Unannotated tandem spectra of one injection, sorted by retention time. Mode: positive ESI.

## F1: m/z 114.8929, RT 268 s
[
69.070; 40
72.081; 32
79.054; 100
96.081; 57
]

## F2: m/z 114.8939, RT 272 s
[
72.081; 32
79.054; 100
96.081; 75
]

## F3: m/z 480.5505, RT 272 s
[
51.080; 3
58.026; 3
102.114; 4
105.028; 3
112.896; 20
114.893; 14
148.811; 5
148.820; 4
148.828; 3
174.161; 3
234.856; 3
335.203; 3
351.047; 3
480.549; 100
]

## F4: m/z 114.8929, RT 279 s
[
69.070; 34
72.081; 41
74.096; 28
79.054; 100
95.049; 31
96.080; 84
97.065; 31
112.025; 27
]

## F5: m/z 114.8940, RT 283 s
[
64.898; 37
69.070; 59
72.081; 86
79.054; 80
79.972; 38
94.005; 40
96.080; 100
]

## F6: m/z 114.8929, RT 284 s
[
67.035; 27
69.070; 34
72.081; 48
79.054; 100
103.034; 33
]

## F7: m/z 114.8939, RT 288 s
[
69.070; 57
70.065; 26
72.081; 100
74.096; 40
79.054; 91
88.117; 27
]

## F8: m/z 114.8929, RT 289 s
[
55.037; 37
56.946; 34
60.003; 39
65.026; 41
72.081; 100
79.054; 95
96.081; 100
]

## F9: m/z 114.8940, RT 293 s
[
51.024; 31
69.070; 46
72.081; 32
74.060; 33
79.054; 100
96.081; 34
108.866; 27
]

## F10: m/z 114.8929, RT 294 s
[
50.016; 33
53.011; 34
69.070; 48
72.081; 76
74.060; 38
79.054; 91
96.081; 100
]

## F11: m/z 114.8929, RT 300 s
[
69.070; 51
72.081; 90
74.060; 35
79.054; 100
88.100; 32
96.081; 36
]

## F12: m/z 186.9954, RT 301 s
[
65.058; 6
88.022; 9
102.999; 5
104.992; 100
123.063; 5
152.856; 5
157.038; 5
]

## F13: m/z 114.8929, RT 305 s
[
67.975; 26
69.070; 35
72.081; 99
79.054; 100
91.057; 31
92.092; 33
96.081; 84
]

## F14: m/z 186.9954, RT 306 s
[
51.853; 5
58.361; 5
58.540; 4
60.195; 5
77.261; 5
85.250; 5
104.992; 100
130.765; 6
141.717; 5
173.472; 10
173.481; 13
]

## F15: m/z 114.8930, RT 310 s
[
69.070; 62
72.081; 92
74.971; 31
79.054; 100
96.081; 64
107.994; 29
]

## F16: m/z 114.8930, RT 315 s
[
69.070; 36
72.081; 68
79.054; 100
96.081; 72
]

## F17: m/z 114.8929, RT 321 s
[
72.081; 57
79.054; 100
96.080; 60
107.860; 27
114.893; 28
]

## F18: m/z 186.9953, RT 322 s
[
70.049; 4
70.906; 3
72.893; 3
73.035; 4
76.876; 4
104.992; 100
]

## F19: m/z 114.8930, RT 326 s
[
72.081; 100
76.909; 35
79.054; 66
96.081; 46
109.103; 31
]

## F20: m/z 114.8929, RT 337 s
[
50.009; 28
69.070; 59
72.081; 100
73.034; 28
79.054; 55
96.081; 71
]

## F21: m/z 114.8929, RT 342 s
[
50.046; 35
69.070; 56
72.081; 100
75.906; 34
79.054; 94
96.081; 84
]

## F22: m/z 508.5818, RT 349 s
[
56.064; 2
58.982; 2
69.910; 2
87.088; 2
96.921; 2
98.919; 3
104.992; 37
120.966; 2
122.155; 2
128.953; 13
144.927; 12
178.210; 2
180.978; 2
244.289; 2
250.848; 2
260.093; 2
260.720; 2
262.981; 53
284.330; 3
305.899; 2
344.983; 40
393.878; 2
508.581; 100
]

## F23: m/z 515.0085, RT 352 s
[
104.992; 92
128.953; 10
144.927; 3
186.995; 75
268.998; 100
292.959; 3
351.001; 2
433.005; 2
]

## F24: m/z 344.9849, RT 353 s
[
56.895; 3
82.901; 3
94.996; 2
97.976; 2
98.919; 3
104.992; 100
128.953; 5
135.924; 2
144.927; 7
147.051; 3
180.978; 3
262.981; 58
339.938; 3
343.423; 3
]

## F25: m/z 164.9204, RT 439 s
[
67.990; 6
77.091; 5
82.998; 7
94.995; 5
101.009; 35
104.998; 5
107.060; 9
119.019; 100
124.024; 6
137.029; 21
142.035; 59
160.045; 9
]

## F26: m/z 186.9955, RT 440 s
[
96.009; 6
104.992; 100
128.953; 7
144.158; 6
]

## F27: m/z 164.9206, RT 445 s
[
82.945; 6
82.998; 7
101.008; 42
118.958; 5
119.019; 100
122.078; 5
123.092; 5
124.024; 5
137.029; 18
142.035; 51
148.809; 13
148.817; 8
148.825; 7
160.045; 12
]

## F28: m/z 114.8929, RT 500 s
[
72.081; 100
79.054; 42
96.081; 23
]

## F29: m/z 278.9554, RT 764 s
[
59.984; 6
121.028; 8
149.023; 100
201.145; 6
]

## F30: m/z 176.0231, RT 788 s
[
56.963; 6
62.056; 7
65.964; 6
98.975; 12
118.086; 100
141.111; 6
174.074; 7
]

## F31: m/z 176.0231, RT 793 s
[
66.974; 7
71.029; 6
94.058; 6
98.975; 11
116.986; 9
118.086; 100
]

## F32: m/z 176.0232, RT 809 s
[
59.898; 7
68.938; 6
81.878; 6
98.043; 6
98.975; 14
118.086; 100
]

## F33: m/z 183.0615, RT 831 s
[
77.935; 7
82.998; 10
100.024; 7
100.971; 9
101.008; 49
119.019; 100
124.024; 11
136.045; 7
137.029; 18
142.035; 73
160.045; 40
178.056; 7
]

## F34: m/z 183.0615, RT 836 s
[
62.079; 6
62.989; 6
66.951; 6
100.971; 10
100.979; 6
101.008; 38
118.035; 9
119.019; 100
124.024; 7
137.029; 11
142.035; 82
160.045; 51
178.056; 8
]

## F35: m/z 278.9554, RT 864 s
[
88.925; 6
94.877; 6
135.836; 8
147.127; 7
149.023; 100
177.897; 7
196.918; 11
212.096; 6
]

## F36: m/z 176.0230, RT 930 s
[
64.890; 6
93.047; 7
98.975; 49
116.986; 30
118.086; 100
134.996; 12
140.002; 7
159.866; 8
]

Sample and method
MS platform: Thermo Fusion
Run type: standard
Material: metabolite standards
Method: positive ion mode
Dataset: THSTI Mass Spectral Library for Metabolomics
